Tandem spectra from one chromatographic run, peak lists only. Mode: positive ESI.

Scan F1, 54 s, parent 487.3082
```
{159.1156, 32}
{185.1354, 29}
{199.1450, 26}
{213.1615, 88}
{227.1783, 34}
{245.1535, 83}
{247.1680, 31}
{254.2043, 29}
{261.1830, 29}
{337.2518, 47}
{355.2623, 999}
{356.2664, 244}
{357.2728, 35}
{373.2718, 110}
```

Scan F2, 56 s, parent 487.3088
```
{145.0989, 37}
{159.1154, 41}
{161.1306, 33}
{199.1456, 47}
{213.1623, 67}
{227.1427, 35}
{227.1768, 52}
{245.1536, 58}
{254.2055, 37}
{337.2516, 78}
{355.2625, 999}
{356.2664, 325}
{357.2724, 44}
{373.2716, 103}
```

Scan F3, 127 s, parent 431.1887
```
{159.0047, 999}
{160.0078, 44}
{311.1622, 163}
{312.1632, 88}
{353.1728, 199}
```

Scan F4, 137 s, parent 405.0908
```
{152.0603, 61}
{153.0687, 64}
{154.0689, 21}
{175.0142, 20}
{215.0188, 25}
{228.0928, 29}
{229.1009, 56}
{233.0350, 175}
{251.0465, 77}
{303.1451, 22}
{327.0773, 999}
{327.1599, 21}
{328.0791, 198}
{329.0951, 28}
```

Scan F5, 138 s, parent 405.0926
```
{153.0682, 57}
{215.0252, 23}
{228.0901, 21}
{229.1051, 18}
{233.0364, 103}
{251.0432, 81}
{327.0777, 999}
{328.0822, 181}
{329.0867, 31}
{330.0696, 18}
```

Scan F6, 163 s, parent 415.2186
```
{223.1023, 77}
{229.0372, 49}
{233.0356, 53}
{241.1094, 80}
{247.0526, 46}
{259.1190, 247}
{265.0633, 141}
{319.1943, 198}
{337.2055, 512}
{338.2126, 96}
{341.0932, 999}
{355.2150, 472}
{356.2199, 81}
{373.2202, 60}
```

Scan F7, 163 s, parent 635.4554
```
{209.0778, 32}
{223.0953, 33}
{241.1084, 43}
{259.1215, 104}
{319.1929, 34}
{321.2370, 30}
{337.2037, 365}
{338.2064, 68}
{341.0912, 408}
{342.0913, 30}
{355.2147, 999}
{356.2173, 226}
{373.2232, 176}
{635.4580, 72}
```

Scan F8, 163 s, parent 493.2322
```
{223.1003, 38}
{241.1092, 75}
{259.1193, 221}
{319.1945, 95}
{320.1989, 27}
{321.2174, 24}
{337.2039, 549}
{338.2068, 153}
{339.2194, 25}
{355.2146, 999}
{356.2193, 233}
{357.2150, 26}
{373.2233, 119}
{374.2160, 37}
```

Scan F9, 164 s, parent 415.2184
```
{152.0586, 82}
{223.0993, 41}
{241.1082, 73}
{247.0521, 137}
{259.1207, 262}
{265.0626, 35}
{319.1955, 62}
{320.1968, 43}
{337.2058, 470}
{338.2042, 131}
{341.0930, 999}
{355.2152, 352}
{356.2173, 109}
{373.2289, 72}
```

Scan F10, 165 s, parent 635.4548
```
{241.1093, 65}
{259.1212, 139}
{295.1237, 33}
{295.1503, 35}
{337.2035, 256}
{338.2111, 44}
{341.0927, 343}
{342.0954, 33}
{355.2150, 999}
{356.2187, 165}
{357.2234, 39}
{373.2306, 120}
{374.2349, 27}
{635.4583, 62}
```

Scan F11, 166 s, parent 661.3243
```
{317.2064, 61}
{318.2050, 42}
{321.2379, 999}
{322.2381, 222}
{323.1481, 50}
{323.2466, 44}
{341.2373, 39}
{343.2286, 42}
{355.2135, 70}
{356.2119, 39}
{363.0748, 502}
{363.1838, 40}
{364.0762, 92}
{379.2017, 40}
```

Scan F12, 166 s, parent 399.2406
```
{152.0587, 86}
{153.0637, 67}
{165.0684, 75}
{167.0869, 59}
{247.0524, 98}
{303.2165, 69}
{321.2300, 528}
{322.2344, 144}
{323.2296, 70}
{339.2379, 353}
{341.0942, 999}
{342.0966, 216}
{355.2155, 75}
{357.2422, 70}
```

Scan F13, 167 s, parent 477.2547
```
{287.1254, 96}
{303.2117, 154}
{321.2244, 569}
{322.2278, 212}
{323.1450, 312}
{323.2264, 154}
{337.2065, 127}
{339.2374, 999}
{340.2395, 244}
{341.2333, 117}
{355.2156, 168}
{357.2488, 151}
{399.2397, 171}
{419.2425, 134}
```

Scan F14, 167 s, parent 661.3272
```
{284.1504, 28}
{305.1317, 26}
{317.2001, 36}
{319.2359, 30}
{321.2384, 999}
{322.2435, 168}
{337.2001, 47}
{355.2177, 112}
{356.2127, 36}
{363.0752, 519}
{364.0821, 68}
{365.0755, 28}
{365.1423, 36}
{381.0887, 32}
```

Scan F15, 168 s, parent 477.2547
```
{287.1241, 148}
{303.2154, 209}
{305.1370, 156}
{321.2274, 805}
{322.2304, 217}
{323.1435, 488}
{323.2267, 137}
{337.2020, 97}
{339.2385, 999}
{340.2393, 215}
{341.2334, 203}
{355.2172, 203}
{357.2464, 185}
{399.2415, 106}
```

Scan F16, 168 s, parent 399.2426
```
{167.0816, 72}
{233.0326, 47}
{247.0514, 55}
{303.2197, 53}
{321.2338, 386}
{322.2349, 113}
{323.2286, 48}
{339.2365, 226}
{340.2383, 160}
{341.0925, 999}
{341.2337, 46}
{342.0951, 121}
{357.2488, 58}
{358.2505, 50}
```

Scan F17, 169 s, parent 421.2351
```
{152.0604, 62}
{153.0668, 32}
{165.0680, 36}
{167.0828, 45}
{228.0933, 40}
{229.0394, 40}
{233.0348, 31}
{247.0506, 86}
{251.0467, 29}
{265.0624, 38}
{341.0929, 999}
{342.0980, 357}
{343.0960, 50}
{421.2374, 131}
```

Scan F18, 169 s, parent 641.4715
```
{321.2356, 28}
{339.2356, 32}
{341.0932, 999}
{341.2005, 23}
{342.0956, 260}
{343.2217, 556}
{344.2230, 119}
{361.2312, 42}
{603.4581, 55}
{605.4490, 74}
{606.4604, 30}
{621.4669, 62}
{639.3883, 29}
{639.8950, 26}
```

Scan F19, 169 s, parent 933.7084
```
{337.2050, 164}
{338.2097, 33}
{343.2216, 23}
{355.2152, 843}
{356.2178, 165}
{357.2222, 28}
{359.2050, 13}
{373.2253, 115}
{374.2301, 27}
{635.4564, 999}
{636.4594, 395}
{637.4624, 87}
{639.4548, 13}
```

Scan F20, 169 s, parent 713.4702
```
{223.1011, 13}
{259.1183, 30}
{319.1930, 17}
{337.2040, 212}
{338.2081, 39}
{355.2154, 999}
{356.2189, 171}
{357.2214, 35}
{373.2244, 162}
{374.2344, 35}
{415.2195, 29}
{635.4551, 198}
{636.4655, 78}
{637.4667, 19}
```

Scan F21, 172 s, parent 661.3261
```
{318.2092, 25}
{319.2271, 35}
{321.2393, 999}
{322.2435, 138}
{323.1452, 23}
{323.2440, 25}
{337.2032, 39}
{340.2380, 22}
{341.0953, 21}
{343.2240, 24}
{355.2153, 59}
{356.2307, 22}
{363.0754, 404}
{364.0776, 73}
```

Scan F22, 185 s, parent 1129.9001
```
{149.1306, 40}
{169.1219, 38}
{177.1630, 28}
{195.1369, 28}
{205.1939, 26}
{223.1699, 28}
{249.1822, 27}
{263.2023, 41}
{323.2723, 46}
{341.2830, 161}
{342.2885, 32}
{359.2939, 999}
{360.2968, 288}
{361.2975, 29}
```

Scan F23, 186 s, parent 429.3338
```
{147.1142, 40}
{152.0618, 32}
{165.0667, 57}
{166.0773, 30}
{171.1121, 35}
{181.0840, 41}
{183.1169, 39}
{199.1461, 32}
{213.1625, 48}
{247.0532, 54}
{261.0699, 48}
{337.2614, 33}
{355.1096, 999}
{411.3231, 72}
```

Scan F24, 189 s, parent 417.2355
```
{166.0755, 57}
{242.1105, 46}
{261.0789, 51}
{321.2078, 238}
{339.2196, 999}
{340.2267, 200}
{341.0894, 91}
{355.1081, 391}
{356.1142, 135}
{357.2298, 541}
{358.2370, 98}
{375.2443, 108}
{376.2407, 77}
{377.0939, 88}
```

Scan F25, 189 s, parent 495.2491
```
{321.2091, 153}
{322.2097, 40}
{339.2200, 999}
{340.2234, 203}
{343.2080, 33}
{357.2295, 847}
{358.2357, 188}
{375.2420, 573}
{376.2445, 182}
{417.2323, 124}
{436.2484, 29}
```

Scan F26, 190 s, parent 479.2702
```
{305.2321, 254}
{323.2428, 425}
{324.2448, 240}
{339.2226, 271}
{341.2550, 999}
{342.2514, 218}
{343.2466, 217}
{359.2622, 689}
{360.2627, 215}
{383.2446, 368}
{401.2570, 586}
{419.2671, 374}
{420.2695, 208}
{421.2552, 521}
```

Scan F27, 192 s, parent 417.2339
```
{165.0633, 56}
{242.1046, 56}
{247.0494, 56}
{265.0615, 54}
{321.2109, 279}
{339.2192, 999}
{340.2216, 247}
{341.0948, 60}
{355.1098, 825}
{356.1101, 235}
{357.2310, 722}
{358.2347, 175}
{375.2425, 180}
{377.0879, 218}
```

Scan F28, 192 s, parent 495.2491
```
{321.2091, 191}
{322.2130, 46}
{339.2206, 860}
{340.2234, 199}
{355.1065, 41}
{357.2298, 999}
{358.2367, 160}
{359.2336, 56}
{375.2414, 634}
{376.2445, 179}
{417.2384, 144}
{418.2391, 31}
{435.2481, 48}
```

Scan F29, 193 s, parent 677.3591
```
{247.2047, 19}
{321.2396, 27}
{323.1440, 58}
{323.1830, 19}
{323.2567, 327}
{324.2601, 54}
{325.1601, 24}
{345.2376, 47}
{357.2411, 24}
{377.0904, 999}
{378.0949, 229}
{379.0948, 36}
{395.0992, 23}
{677.3509, 34}
```

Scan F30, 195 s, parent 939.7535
```
{339.2204, 89}
{345.2343, 37}
{357.2305, 264}
{358.2343, 50}
{375.2415, 338}
{376.2453, 70}
{377.2460, 15}
{639.3936, 15}
{639.4882, 999}
{640.4926, 430}
{641.4969, 90}
{642.4925, 10}
{643.4979, 11}
```

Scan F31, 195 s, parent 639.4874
```
{257.0641, 37}
{321.2109, 68}
{339.1824, 51}
{339.2189, 636}
{340.2226, 95}
{355.1954, 37}
{357.2293, 999}
{358.2349, 143}
{359.2340, 44}
{375.2411, 839}
{376.2432, 158}
{377.2434, 40}
{637.3636, 37}
{639.4877, 196}
```

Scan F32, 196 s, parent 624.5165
```
{305.2314, 30}
{323.2530, 225}
{324.2539, 33}
{341.2528, 114}
{342.2538, 49}
{343.2509, 21}
{359.2644, 100}
{360.2656, 41}
{393.9707, 23}
{475.9934, 31}
{477.9879, 38}
{540.0076, 123}
{558.0148, 31}
{622.0291, 999}
```

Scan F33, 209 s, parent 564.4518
```
{245.1056, 91}
{269.1792, 72}
{273.1367, 74}
{287.1880, 150}
{295.2245, 999}
{296.2275, 91}
{311.1891, 297}
{312.1905, 83}
{329.1990, 436}
{371.2108, 135}
{481.3191, 78}
{495.3361, 94}
{561.3966, 134}
{562.4017, 108}
```

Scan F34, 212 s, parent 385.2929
```
{151.1108, 45}
{152.9435, 61}
{165.0708, 45}
{166.0776, 37}
{167.0827, 77}
{172.1331, 34}
{179.0663, 35}
{181.1009, 37}
{188.9637, 48}
{261.0664, 60}
{324.3173, 56}
{369.1245, 319}
{370.1311, 118}
{385.2933, 999}
```

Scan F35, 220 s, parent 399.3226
```
{145.1006, 575}
{147.1149, 624}
{161.1318, 778}
{163.1499, 403}
{175.1468, 729}
{193.1223, 687}
{195.1348, 718}
{201.1618, 725}
{215.1789, 554}
{221.1562, 343}
{229.1965, 343}
{275.1975, 610}
{357.2800, 999}
{358.2827, 427}
```

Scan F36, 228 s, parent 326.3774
```
{186.2201, 214}
{326.3780, 999}
```

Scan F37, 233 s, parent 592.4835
```
{273.1425, 70}
{301.2010, 139}
{309.2386, 999}
{310.2418, 104}
{325.2066, 188}
{337.2545, 61}
{343.2153, 252}
{344.2181, 80}
{355.2619, 361}
{361.2237, 85}
{385.2274, 145}
{386.2294, 70}
{439.2769, 60}
{495.3334, 71}
```

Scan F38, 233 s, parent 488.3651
```
{152.9872, 233}
{159.0044, 766}
{283.1957, 342}
{287.1534, 226}
{301.2071, 843}
{325.2009, 294}
{343.2104, 441}
{488.3661, 999}
```

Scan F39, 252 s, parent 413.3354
```
{147.1172, 464}
{149.1293, 582}
{163.1477, 478}
{175.1455, 682}
{201.1587, 999}
{235.1678, 422}
{251.2076, 464}
{263.1962, 369}
{313.2109, 393}
{331.2208, 384}
```

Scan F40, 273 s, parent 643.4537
```
{149.0935, 30}
{197.0827, 38}
{209.0772, 47}
{239.0856, 29}
{321.2268, 70}
{413.2682, 71}
{414.2677, 38}
{431.2766, 420}
{432.2834, 87}
{643.4550, 999}
```

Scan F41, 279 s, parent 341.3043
```
{147.1150, 999}
{149.1311, 453}
{151.1105, 320}
{151.1465, 207}
{161.1310, 803}
{163.1458, 331}
{165.1251, 301}
{175.1461, 459}
{179.1420, 235}
{189.1624, 290}
{193.1572, 170}
{245.2254, 868}
{246.2290, 172}
{263.2360, 430}
```

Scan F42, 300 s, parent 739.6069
```
{209.0784, 27}
{365.3036, 45}
{377.3026, 191}
{378.3030, 90}
{379.3122, 38}
{381.2968, 999}
{382.2983, 246}
{383.1646, 27}
{393.2850, 27}
{397.1859, 31}
{399.1685, 29}
{428.3862, 36}
{429.3946, 30}
{663.5306, 25}
```

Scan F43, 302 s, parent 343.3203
```
{149.1310, 995}
{151.1471, 121}
{153.1256, 532}
{163.1465, 749}
{167.1417, 360}
{177.1625, 500}
{181.1568, 313}
{191.1786, 329}
{195.1724, 193}
{205.1942, 132}
{209.1891, 135}
{247.2411, 999}
{248.2444, 225}
{265.2517, 748}
```

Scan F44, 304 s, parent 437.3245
```
{155.1060, 137}
{395.2769, 63}
{435.3413, 66}
{437.3245, 999}
```

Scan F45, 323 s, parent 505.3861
```
{205.0786, 33}
{219.0986, 17}
{225.1436, 33}
{317.2050, 20}
{317.2556, 13}
{321.2390, 475}
{322.2439, 124}
{503.3632, 21}
{503.4074, 23}
{505.3865, 999}
```

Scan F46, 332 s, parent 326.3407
```
{158.1523, 23}
{256.2616, 359}
{257.2675, 63}
{326.3414, 999}
```

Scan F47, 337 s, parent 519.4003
```
{153.1258, 25}
{177.1614, 28}
{195.1745, 18}
{219.0937, 22}
{233.1171, 21}
{255.1189, 16}
{275.1591, 28}
{317.2074, 16}
{321.2394, 387}
{322.2418, 133}
{331.2208, 24}
{517.3676, 106}
{517.4294, 38}
{519.4019, 999}
```

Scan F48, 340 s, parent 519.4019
```
{149.0428, 52}
{153.1243, 55}
{223.0628, 145}
{225.0413, 151}
{226.0451, 44}
{233.1129, 65}
{239.0939, 36}
{281.0485, 67}
{299.0612, 127}
{317.2052, 60}
{321.2397, 488}
{322.2392, 83}
{517.3716, 118}
{519.4020, 999}
```

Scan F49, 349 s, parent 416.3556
```
{149.1322, 251}
{156.1358, 122}
{163.1464, 217}
{184.1740, 109}
{198.1839, 123}
{212.2014, 176}
{247.2377, 95}
{303.3048, 310}
{304.3089, 151}
{321.3138, 645}
{322.3167, 182}
{338.3416, 999}
{339.3425, 356}
{414.3235, 100}
```

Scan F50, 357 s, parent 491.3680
```
{195.0987, 83}
{270.2441, 69}
{488.3518, 52}
{488.4256, 58}
{489.3558, 167}
{491.3694, 999}
```

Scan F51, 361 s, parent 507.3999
```
{163.0700, 54}
{183.0984, 162}
{197.1137, 90}
{245.2101, 54}
{251.1609, 158}
{345.2695, 57}
{505.2298, 63}
{505.3381, 76}
{505.3877, 528}
{507.4009, 999}
```

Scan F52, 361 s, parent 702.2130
```
{223.0617, 390}
{225.0434, 179}
{266.9973, 108}
{281.0510, 104}
{285.0078, 219}
{299.0600, 444}
{300.0616, 169}
{355.0687, 999}
{356.0708, 276}
{357.0656, 193}
{359.0277, 390}
{360.0305, 157}
{371.1004, 270}
{429.0873, 228}
```

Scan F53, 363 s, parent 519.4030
```
{195.0989, 338}
{196.1045, 49}
{201.0855, 45}
{250.1767, 213}
{270.3162, 37}
{321.2420, 44}
{325.2091, 260}
{326.2122, 54}
{345.2773, 43}
{481.3158, 36}
{517.2773, 64}
{517.3823, 999}
{519.4013, 640}
```

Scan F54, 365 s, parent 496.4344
```
{175.1436, 14}
{179.0970, 15}
{181.0809, 14}
{195.0959, 12}
{197.1089, 24}
{251.1209, 15}
{283.2865, 13}
{451.3394, 114}
{452.3369, 47}
{493.3855, 999}
{494.3100, 14}
{494.3896, 612}
{494.5649, 48}
```

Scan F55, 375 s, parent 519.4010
```
{183.1011, 64}
{193.0811, 80}
{197.0791, 57}
{197.1126, 289}
{198.1194, 65}
{251.1548, 136}
{275.1558, 50}
{331.2288, 50}
{345.2691, 76}
{517.3696, 499}
{517.4518, 133}
{519.4022, 999}
```

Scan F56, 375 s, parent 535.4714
```
{181.0802, 50}
{251.1231, 247}
{253.1771, 165}
{267.1592, 90}
{285.0077, 39}
{321.2386, 107}
{377.3011, 154}
{419.3131, 128}
{420.3113, 74}
{532.3918, 137}
{533.3151, 39}
{533.3813, 999}
```

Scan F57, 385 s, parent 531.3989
```
{147.1155, 54}
{195.1006, 45}
{211.1268, 39}
{261.1421, 49}
{269.1338, 45}
{275.1612, 172}
{317.2073, 144}
{318.2108, 57}
{529.3167, 39}
{529.3752, 68}
{531.3919, 999}
```

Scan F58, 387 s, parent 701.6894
```
{149.1313, 51}
{193.0829, 53}
{267.1190, 74}
{277.2174, 76}
{317.1993, 78}
{340.3569, 999}
{341.3578, 211}
{349.3438, 74}
{353.1829, 132}
{362.3365, 848}
{363.3396, 212}
{366.3703, 261}
{593.4164, 104}
{699.4609, 53}
```

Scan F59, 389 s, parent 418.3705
```
{340.3565, 999}
{341.3591, 262}
{342.3619, 40}
```

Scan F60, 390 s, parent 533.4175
```
{175.1451, 50}
{197.1167, 62}
{211.1304, 135}
{225.1442, 81}
{345.2755, 45}
{531.3878, 999}
{533.4163, 419}
```

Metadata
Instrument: maXis
Study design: Synthetic mixtures of acyl esters were made by esterification with fatty acids of different chain lengths and analysed by LC-MS/MS to create reference MS/MS spectra. These spectra support reverse metabolomics searches of public data. No biological comparison is designed.
Preparation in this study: Chemically synthesized acyl ester mixtures; LC-MS/MS on Bruker maXis HD Q-ToF, Kinetex polar C18 column, water/acetonitrile with 0.1% formic acid gradient, positive mode.
Sample: run type: standard; material: synthetic acyl ester mixture with fatty acid C22:0; method: LC-MS/MS, maXis Q-ToF, positive mode
Study: Synthetic mixtures of acyl esters
Tags: acyl esters, lipid
